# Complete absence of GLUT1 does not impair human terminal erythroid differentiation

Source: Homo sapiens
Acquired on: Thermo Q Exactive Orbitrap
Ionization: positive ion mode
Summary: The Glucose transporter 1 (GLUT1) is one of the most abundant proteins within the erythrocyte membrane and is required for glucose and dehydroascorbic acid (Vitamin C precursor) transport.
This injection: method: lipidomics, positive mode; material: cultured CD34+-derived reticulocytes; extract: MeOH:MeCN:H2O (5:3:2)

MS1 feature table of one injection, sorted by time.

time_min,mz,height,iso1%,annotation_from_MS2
0.30,644.932,1.9e6,-,
0.30,456.882,1.8e6,-,
0.30,545.053,1.7e6,-,
0.30,604.914,1.5e6,-,
0.30,241.008,1.5e6,-,
0.30,578.903,1.5e6,-,
0.30,620.888,1.4e6,-,
0.30,496.900,1.4e6,58,
0.30,561.027,1.3e6,-,
0.30,442.905,1.2e6,-,
0.30,710.961,1.2e6,-,
0.30,524.908,1.2e6,-,
0.30,726.935,1.1e6,-,
0.30,588.940,1.1e6,-,
0.30,540.882,1.1e6,-,
0.30,597.010,1.0e6,-,
0.30,426.931,1.0e6,-,
0.30,514.841,9.9e5,-,
0.30,554.859,9.9e5,-,
0.30,643.029,9.9e5,-,
0.30,686.917,9.5e5,-,
0.30,694.987,9.5e5,-,
0.30,702.890,9.3e5,-,
0.30,548.954,8.9e5,-,
0.30,458.879,8.7e5,-,
0.30,490.963,7.9e5,-,
0.30,508.934,7.7e5,-,
0.30,564.927,7.5e5,-,
0.30,299.983,7.3e5,-,
0.30,412.994,7.2e5,-,
0.30,332.894,7.1e5,-,
0.30,472.856,7.1e5,-,
0.30,636.862,7.1e5,-,
0.30,725.032,6.9e5,-,
0.30,792.962,6.6e5,-,
0.30,606.912,6.4e5,-,
0.30,556.856,6.3e5,-,
0.30,808.936,6.0e5,-,
0.30,494.998,5.7e5,-,
0.30,618.985,5.6e5,-,
0.30,577.000,5.6e5,-,
0.30,784.893,5.5e5,-,
0.30,659.003,5.4e5,-,
0.30,709.059,5.1e5,-,
0.30,670.942,5.1e5,-,
0.30,474.853,4.4e5,-,
0.30,358.821,4.4e5,-,
0.30,776.986,4.3e5,-,
0.30,342.847,3.9e5,-,
0.30,315.957,3.8e5,-,
0.30,638.860,3.6e5,-,
0.30,308.849,3.2e5,-,
0.30,146.019,3.1e5,-,
0.30,376.876,2.6e5,-,
0.30,246.933,2.6e5,-,
0.32,284.972,3.3e7,7,
0.32,300.946,1.8e7,7,
0.32,136.940,1.3e7,-,
0.32,202.969,1.2e7,5,
0.32,186.995,1.1e7,5,
0.32,218.943,9.9e6,-,
0.32,464.952,7.9e6,11,
0.32,366.975,7.1e6,9,
0.32,316.920,6.0e6,-,
0.32,382.949,6.0e6,10,
0.32,196.878,3.3e6,-,
0.32,398.923,2.6e6,-,
0.32,138.938,2.0e6,-,
0.32,234.917,1.9e6,-,
0.32,220.941,1.4e6,-,
0.32,318.918,1.3e6,-,
0.32,212.852,1.2e6,-,
0.32,160.901,9.0e5,-,
0.32,266.173,8.1e5,-,
0.32,382.866,7.6e5,-,
0.32,144.927,6.7e5,-,
0.32,289.141,6.6e5,-,
0.32,324.907,5.5e5,-,
0.32,308.933,5.5e5,-,
0.32,262.907,5.4e5,-,
0.32,198.876,5.0e5,-,
0.32,282.147,5.0e5,-,
0.32,226.180,4.9e5,-,
0.32,585.374,4.7e5,-,
0.32,278.881,4.3e5,-,
0.32,176.875,4.2e5,-,
0.32,242.962,4.0e5,-,
0.32,398.840,3.9e5,-,
0.32,350.918,3.7e5,-,
0.32,344.910,3.6e5,-,
0.32,360.884,3.6e5,-,
0.32,258.936,2.5e5,-,
0.32,214.850,2.4e5,-,
0.32,374.795,2.3e5,-,
0.32,330.957,2.3e5,-,
0.32,434.976,2.0e5,-,
0.34,158.922,4.2e5,-,
0.34,348.886,3.7e5,-,
0.34,227.115,3.4e5,-,
0.34,332.912,3.2e5,-,
0.34,191.077,3.1e5,-,
0.34,370.868,2.9e5,-,
0.34,174.896,2.8e5,-,
0.34,252.972,2.5e5,-,
0.34,364.860,2.2e5,-,
0.34,274.954,2.0e5,-,
0.36,411.296,6.6e5,-,
0.36,326.904,4.9e5,-,C3H7KNaO10P2+
0.36,310.930,4.7e5,-,
0.36,293.174,2.7e5,-,
0.36,379.131,2.6e5,-,
0.36,236.998,2.3e5,-,
0.38,311.185,1.8e6,21,
0.38,333.167,1.1e6,-,
0.38,349.141,9.5e5,-,
0.38,288.948,7.5e5,-,
0.38,485.358,6.3e5,-,C26H49N2O6+
0.38,523.314,6.2e5,-,
0.38,371.123,5.5e5,-,
0.38,355.149,3.7e5,-,
0.38,147.113,3.5e5,-,
0.38,360.032,3.0e5,-,
0.38,237.112,3.0e5,-,
0.38,304.922,2.9e5,-,
0.40,615.179,5.2e6,36,
0.40,298.178,2.7e6,-,
0.40,282.204,1.8e6,-,
0.40,228.196,1.3e6,-,C13H26NO2+
0.40,295.190,8.0e5,-,
0.40,322.077,4.1e5,-,C11H16NO10+
0.40,391.235,3.8e5,-,
0.42,355.128,2.0e6,18,
0.42,339.154,1.8e6,19,
0.42,371.102,6.7e5,-,
0.42,437.131,4.6e5,-,
0.42,421.157,3.1e5,-,
0.42,508.003,2.6e5,-,
0.42,317.172,2.0e5,-,
0.44,266.966,1.0e6,-,
0.44,369.066,6.2e5,-,
0.44,189.086,5.6e5,-,
0.44,353.092,4.5e5,-,
0.44,426.321,4.1e5,-,
0.44,287.063,3.4e5,-,
0.44,271.089,3.0e5,-,
0.47,250.178,3.6e5,-,
0.51,239.126,2.3e5,-,
0.53,225.148,1.4e6,14,
0.55,419.267,5.2e5,-,
0.55,403.293,2.7e5,-,
0.55,381.311,2.5e5,-,
0.57,439.364,3.7e5,27,
0.60,434.780,2.4e5,50,
0.62,366.263,5.0e5,-,
0.62,424.316,4.9e5,-,
0.64,339.133,1.4e7,19,
0.64,323.159,1.2e7,18,
0.64,296.222,1.1e7,19,
0.64,355.107,5.0e6,18,
0.64,317.151,4.2e6,18,
0.64,617.321,2.9e6,-,
0.64,601.347,2.7e6,35,
0.64,301.177,1.9e6,-,
0.64,421.136,1.9e6,20,
0.64,639.302,1.7e6,-,
0.64,405.162,1.5e6,20,
0.64,623.328,1.2e6,-,
0.64,167.070,8.5e5,-,C9H11O3+
0.64,437.110,7.8e5,21,
0.64,503.139,4.4e5,22,
0.64,361.185,3.8e5,-,
0.64,397.091,3.6e5,-,
0.64,149.060,3.5e5,-,
0.64,283.190,3.4e5,-,
0.64,227.127,3.3e5,-,
0.64,487.165,3.1e5,26,
0.64,223.133,2.8e5,-,
0.64,377.163,2.7e5,-,
0.64,381.118,2.2e5,-,
0.64,413.065,2.0e5,-,
0.70,473.264,1.4e6,30,
0.70,599.390,5.5e5,33,
0.70,415.211,3.6e5,-,
0.72,453.167,5.7e5,28,
0.75,259.169,9.6e5,16,C17H23O2+
0.75,195.101,3.7e5,-,
0.77,267.122,2.2e7,16,
0.77,341.195,1.1e7,19,
0.77,435.214,1.0e7,24,
0.77,414.284,8.1e6,24,
0.77,285.133,7.8e6,16,C14H21O6+
0.77,397.258,6.8e6,24,
0.77,419.240,5.1e6,24,
0.77,323.185,5.1e6,19,C18H27O5+
0.77,455.311,9.6e5,28,C24H43N2O6+
0.77,158.165,7.6e5,-,C8H20N3+
0.77,594.160,5.8e5,-,
0.77,379.247,5.1e5,-,
0.77,165.051,4.6e5,5,
0.77,277.176,3.0e5,15,C12H25N2O5+
